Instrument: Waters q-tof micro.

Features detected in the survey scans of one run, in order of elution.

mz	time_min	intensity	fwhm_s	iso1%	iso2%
805.678	6.08	2.4e3	3	29	-
695.530	6.08	2.2e3	3	56	-
829.692	6.09	8.8e3	7	-	-
814.624	6.09	3.6e3	3	38	-
790.560	6.09	3.5e3	3	41	-
679.559	6.09	1.9e3	3	53	-
658.584	6.09	1.6e3	1	36	-
835.636	6.09	1.6e3	1	-	-
784.622	6.09	3.2e3	2	39	-
706.680	6.10	3.1e3	3	59	-
722.509	6.10	2.1e3	13	-	-
762.589	6.10	1.4e3	4	-	-
890.695	6.10	1.7e3	1	-	-
789.689	6.10	1.4e3	3	-	-
648.627	6.11	9.5e3	6	48	19
686.583	6.11	4.2e3	3	48	-
810.647	6.11	2.4e3	2	-	-
808.627	6.11	9.5e3	2	48	15
670.610	6.11	6.6e3	3	-	-
777.419	6.11	2.2e3	5	-	-
734.563	6.11	1.4e3	1	-	-
564.550	6.11	1.8e3	1	-	-
786.677	6.12	3.8e3	2	57	-
750.406	6.12	9.5e3	7	-	-
825.643	6.12	1.5e3	2	-	-
712.372	6.12	1.4e3	4	-	-
709.380	6.12	9.2e3	7	-	-
711.379	6.12	5.0e3	8	-	-
620.509	6.12	4.7e3	3	35	-
581.549	6.13	8.8e3	4	-	-
758.604	6.13	7.7e3	5	-	-
708.507	6.13	2.6e3	9	-	-
631.568	6.13	1.5e3	3	-	-
1184.075	6.13	1.4e3	2	92	-
810.606	6.13	1.4e3	2	-	-
808.655	6.13	4.9e3	2	-	-
751.409	6.13	3.9e3	8	-	-
616.607	6.13	2.5e3	1	-	-
1049.760	6.13	1.4e3	4	-	-
619.510	6.14	1.1e4	3	43	-
563.539	6.14	8.9e3	4	46	-
753.414	6.14	3.0e3	6	39	-
616.600	6.14	1.8e3	3	-	-
789.617	6.14	1.7e3	7	-	-
629.545	6.14	1.6e3	2	63	-
946.725	6.14	4.9e3	3	62	22
656.593	6.14	3.0e3	3	54	-
1048.771	6.14	2.4e3	2	74	-
1159.056	6.14	2.0e3	2	43	-
634.614	6.14	1.4e3	2	53	-
582.553	6.14	3.3e3	3	25	-
772.654	6.14	1.9e3	1	-	-
866.707	6.15	1.5e3	1	-	-
1158.053	6.15	2.5e3	3	-	-
1049.796	6.15	1.4e3	1	-	-
555.534	6.15	9.3e3	2	39	6
593.490	6.15	6.1e3	2	37	17
759.608	6.15	4.6e3	5	-	-
644.597	6.15	1.6e3	3	-	-
760.591	6.16	3.7e3	4	-	-
1132.048	6.16	2.6e3	2	85	40
622.610	6.16	1.6e3	3	-	-
788.614	6.16	3.1e3	7	-	-
1200.070	6.16	2.4e3	3	-	-
830.704	6.16	5.0e3	3	36	17
732.582	6.16	3.6e3	2	40	-
877.638	6.16	2.0e3	3	-	-
853.682	6.16	1.9e3	3	-	-
942.690	6.16	1.6e3	3	63	-
790.548	6.16	1.6e3	5	-	-
671.559	6.17	1.0e4	3	50	15
666.602	6.17	7.5e3	3	-	-
367.321	6.17	5.0e3	3	-	-
668.616	6.17	5.1e3	3	-	-
876.647	6.17	4.6e3	3	63	-
687.531	6.17	6.3e3	4	48	-
631.563	6.17	2.2e3	4	43	-
669.630	6.17	1.6e3	3	-	-
664.518	6.17	1.6e3	3	-	-
882.630	6.17	1.5e3	3	-	-
961.679	6.17	1.4e3	2	-	-
866.660	6.18	1.0e4	4	60	20
667.607	6.18	4.0e3	2	-	-
928.745	6.18	1.9e3	3	80	-
662.520	6.18	1.0e4	4	-	-
841.660	6.18	3.8e3	1	-	-
784.618	6.18	2.4e3	3	-	-
836.631	6.18	2.1e3	2	-	-
960.661	6.18	1.9e3	3	-	-
798.681	6.19	8.6e3	3	51	15
780.669	6.19	4.2e3	2	51	17
606.552	6.19	4.1e3	4	36	-
934.654	6.19	2.0e3	4	75	-
902.730	6.19	1.8e3	2	-	-
785.631	6.19	1.7e3	3	-	-
855.703	6.19	1.5e3	2	-	-
790.561	6.19	2.1e3	4	-	-
760.576	6.19	2.0e3	3	64	-
654.610	6.19	1.7e3	2	-	-
801.689	6.19	1.6e3	2	-	-
